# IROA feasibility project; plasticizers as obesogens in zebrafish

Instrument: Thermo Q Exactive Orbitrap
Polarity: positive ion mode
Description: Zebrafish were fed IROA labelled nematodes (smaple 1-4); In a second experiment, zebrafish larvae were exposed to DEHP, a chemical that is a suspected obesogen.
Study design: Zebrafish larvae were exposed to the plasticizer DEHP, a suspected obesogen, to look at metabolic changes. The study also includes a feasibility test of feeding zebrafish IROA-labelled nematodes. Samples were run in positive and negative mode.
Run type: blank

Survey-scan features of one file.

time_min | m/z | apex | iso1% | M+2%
17.00 | 198.861 | 3.8e4 | - | -
17.00 | 705.582 | 3.1e4 | - | -
17.00 | 102.066 | 2.6e4 | - | -
17.00 | 375.254 | 1.7e4 | - | -
17.00 | 699.594 | 1.0e5 | - | -
17.00 | 330.204 | 8.0e4 | - | -
17.00 | 353.218 | 6.2e4 | 25 | -
17.00 | 206.140 | 6.0e4 | - | -
17.00 | 256.299 | 3.4e4 | - | -
17.00 | 145.985 | 2.8e4 | - | -
17.00 | 295.226 | 2.5e4 | - | -
17.00 | 519.138 | 2.3e4 | 47 | -
17.00 | 610.183 | 2.1e4 | - | -
17.00 | 399.248 | 2.0e4 | - | -
17.00 | 444.381 | 2.0e4 | - | -
17.00 | 356.279 | 1.8e4 | - | -
17.01 | 225.135 | 4.2e4 | - | -
17.01 | 999.285 | 3.8e4 | - | -
17.01 | 89.506 | 3.0e4 | - | -
17.01 | 852.252 | 1.8e4 | - | -
17.01 | 611.180 | 1.6e4 | 59 | -
17.02 | 151.098 | 1.2e5 | - | -
17.02 | 86.060 | 7.5e4 | - | -
17.02 | 142.098 | 6.0e4 | - | -
17.02 | 119.081 | 3.8e4 | - | -
17.02 | 70.065 | 2.4e4 | - | -
17.02 | 76.039 | 5.7e4 | - | -
17.02 | 139.087 | 2.3e4 | - | -
17.02 | 114.068 | 1.1e5 | - | -
17.02 | 169.085 | 7.2e4 | - | -
17.02 | 114.078 | 4.8e4 | - | -
17.02 | 82.065 | 2.8e4 | - | -
17.02 | 116.037 | 2.7e4 | - | -
17.02 | 118.049 | 2.5e4 | - | -
17.02 | 91.042 | 2.3e4 | - | -
17.02 | 205.108 | 1.9e4 | - | -
17.03 | 190.085 | 2.4e4 | - | -
17.03 | 84.068 | 2.2e4 | - | -
17.03 | 175.098 | 1.1e5 | - | -
17.03 | 135.066 | 1.1e5 | - | -
17.03 | 150.102 | 9.1e4 | - | -
17.03 | 127.086 | 8.5e4 | - | -
17.03 | 181.108 | 7.6e4 | - | -
17.03 | 187.098 | 6.8e4 | - | -
17.03 | 214.109 | 6.0e4 | - | -
17.03 | 164.082 | 5.1e4 | - | -
17.03 | 103.050 | 3.8e4 | - | -
17.03 | 216.123 | 3.7e4 | - | -
17.03 | 75.055 | 3.6e4 | - | -
17.03 | 233.126 | 3.4e4 | - | -
17.03 | 229.120 | 3.4e4 | - | -
17.03 | 137.071 | 3.0e4 | - | -
17.03 | 212.092 | 2.7e4 | - | -
17.03 | 186.076 | 2.3e4 | - | -
17.03 | 119.060 | 8.5e4 | - | -
17.03 | 146.071 | 8.1e4 | - | -
17.03 | 150.090 | 8.0e4 | - | -
17.03 | 72.068 | 6.7e4 | - | -
17.03 | 201.100 | 1.6e4 | - | -
17.04 | 81.065 | 1.1e5 | - | -
17.04 | 139.074 | 1.0e5 | - | -
17.04 | 112.050 | 9.0e4 | - | -
17.04 | 198.107 | 8.4e4 | - | -
17.04 | 71.060 | 7.4e4 | - | -
17.04 | 119.048 | 4.2e4 | - | -
17.04 | 181.084 | 3.7e4 | - | -
17.04 | 218.103 | 3.2e4 | - | -
17.04 | 108.037 | 7.5e4 | - | -
17.04 | 141.079 | 7.5e4 | - | -
17.04 | 156.076 | 4.6e4 | - | -
17.04 | 174.149 | 3.5e4 | - | -
17.04 | 100.052 | 1.3e5 | - | -
17.04 | 129.066 | 5.4e4 | - | -
17.04 | 94.040 | 5.2e4 | - | -
17.04 | 107.089 | 5.0e4 | - | -
17.04 | 176.168 | 4.6e4 | - | -
17.04 | 112.095 | 1.6e4 | - | -
17.05 | 154.061 | 3.1e4 | - | -
17.05 | 139.061 | 2.9e4 | - | -
17.05 | 158.058 | 1.6e4 | - | -
17.05 | 188.092 | 9.1e4 | - | -
17.05 | 137.058 | 6.2e4 | - | -
17.06 | 97.063 | 1.1e5 | - | -
17.06 | 225.098 | 8.8e4 | - | -
17.06 | 141.065 | 6.7e4 | - | -
17.06 | 83.040 | 5.3e4 | - | -
17.06 | 183.064 | 4.7e4 | - | -
17.06 | 137.094 | 9.4e4 | - | -
17.06 | 127.074 | 2.1e4 | - | -
17.06 | 117.032 | 2.1e4 | - | -
17.06 | 136.062 | 4.7e4 | - | -
17.06 | 90.055 | 3.6e4 | - | -
17.06 | 135.119 | 2.1e4 | - | -
17.07 | 104.037 | 1.3e5 | - | -
17.07 | 122.084 | 7.9e4 | - | -
17.07 | 166.085 | 1.2e5 | - | -
17.07 | 120.067 | 9.0e4 | - | -
17.07 | 85.053 | 9.0e4 | - | -
17.07 | 97.059 | 5.9e4 | - | -
17.07 | 178.112 | 7.1e4 | - | -
17.07 | 135.070 | 6.1e4 | - | -
17.07 | 164.094 | 4.1e4 | - | -
17.08 | 134.060 | 1.1e5 | - | -
17.08 | 175.086 | 1.2e5 | - | -
17.09 | 168.089 | 8.3e4 | - | -
17.09 | 123.113 | 8.1e4 | - | -
17.09 | 248.113 | 8.0e4 | - | -
17.09 | 125.058 | 4.0e4 | - | -
17.09 | 172.152 | 3.2e4 | - | -
17.09 | 92.040 | 2.2e4 | - | -
17.09 | 166.061 | 1.1e5 | - | -
17.09 | 127.063 | 6.3e4 | - | -
17.10 | 191.112 | 4.1e4 | - | -
17.10 | 174.031 | 2.9e4 | - | -
17.10 | 99.031 | 2.0e4 | - | -
17.11 | 204.115 | 2.8e4 | - | -
17.11 | 84.036 | 1.7e4 | - | -
17.12 | 127.050 | 3.1e4 | - | -
17.12 | 244.138 | 7.4e4 | - | -
17.12 | 84.081 | 6.1e4 | - | -
17.12 | 107.951 | 1.8e4 | - | -
17.13 | 99.051 | 1.2e5 | - | -
17.13 | 166.108 | 8.3e4 | - | -
17.13 | 107.032 | 5.6e4 | - | -
17.13 | 94.077 | 4.5e4 | - | -
17.13 | 176.046 | 3.9e4 | - | -
17.13 | 94.029 | 3.5e4 | - | -
17.13 | 125.034 | 6.6e4 | - | -
17.13 | 202.185 | 1.8e4 | - | -
17.14 | 81.026 | 1.3e5 | - | -
17.14 | 149.031 | 1.1e5 | - | -
17.14 | 149.127 | 9.0e4 | - | -
17.14 | 207.087 | 1.0e5 | - | -
17.14 | 178.108 | 5.1e4 | - | -
17.15 | 125.085 | 3.3e4 | - | -
17.15 | 81.065 | 6.0e4 | - | -
17.15 | 83.041 | 1.8e4 | - | -
17.15 | 213.159 | 2.0e4 | - | -
17.16 | 107.091 | 4.6e4 | - | -
17.16 | 153.077 | 3.9e4 | - | -
17.16 | 109.065 | 6.9e4 | - | -
17.16 | 134.915 | 3.8e4 | - | -
17.17 | 135.117 | 1.0e5 | - | -
17.17 | 161.132 | 7.9e4 | - | -
17.17 | 95.024 | 5.2e4 | - | -
17.18 | 178.112 | 3.0e4 | - | -
17.18 | 109.059 | 1.6e4 | - | -
17.19 | 124.027 | 2.9e4 | - | -
17.19 | 93.032 | 2.9e4 | - | -
17.19 | 96.059 | 1.6e4 | - | -
17.20 | 125.086 | 2.9e4 | - | -
17.20 | 95.050 | 1.0e5 | - | -
17.20 | 175.098 | 1.0e5 | - | -
17.20 | 120.048 | 4.9e4 | - | -
17.20 | 134.915 | 3.7e4 | - | -
17.21 | 149.035 | 1.3e5 | - | -
17.21 | 94.028 | 8.0e4 | - | -
17.21 | 120.020 | 4.3e4 | - | -
17.21 | 96.055 | 5.0e4 | - | -
17.22 | 118.052 | 4.9e4 | - | -
17.22 | 147.066 | 2.7e4 | - | -
17.22 | 81.027 | 3.6e4 | - | -
17.23 | 123.045 | 5.1e4 | - | -
17.23 | 81.065 | 3.8e4 | - | -
17.24 | 124.063 | 7.3e4 | - | -
17.24 | 122.062 | 1.6e4 | - | -
17.24 | 120.090 | 4.8e4 | - | -
17.24 | 152.105 | 2.3e4 | - | -
17.25 | 149.031 | 6.9e4 | - | -
17.25 | 163.082 | 3.7e4 | - | -
17.25 | 161.025 | 1.2e5 | - | -
17.25 | 111.075 | 4.1e4 | - | -
17.25 | 85.052 | 4.8e4 | - | -
17.27 | 83.056 | 8.3e4 | - | -
17.27 | 161.029 | 7.7e4 | - | -
17.27 | 115.050 | 1.7e4 | - | -
17.28 | 149.035 | 5.4e4 | - | -
17.28 | 85.018 | 4.3e4 | - | -
17.28 | 177.089 | 2.3e4 | - | -
17.29 | 134.915 | 2.4e4 | - | -
17.29 | 135.244 | 2.0e4 | - | -
17.29 | 85.060 | 5.1e4 | - | -
17.29 | 120.048 | 4.6e4 | - | -
17.30 | 123.044 | 3.7e4 | - | -
17.30 | 81.064 | 2.1e4 | - | -
17.32 | 123.116 | 2.8e4 | - | -
17.33 | 85.019 | 5.6e4 | - | -
17.34 | 161.137 | 3.6e4 | - | -
17.34 | 135.121 | 1.3e5 | - | -
17.35 | 123.114 | 2.7e4 | - | -
17.35 | 161.025 | 2.2e4 | - | -
17.35 | 94.029 | 4.4e4 | - | -
17.35 | 199.180 | 1.6e4 | - | -
17.37 | 86.036 | 7.2e4 | - | -
17.40 | 94.078 | 3.1e4 | - | -
17.43 | 85.061 | 5.5e4 | - | -
17.44 | 120.088 | 2.4e4 | - | -
17.44 | 149.127 | 1.8e4 | - | -
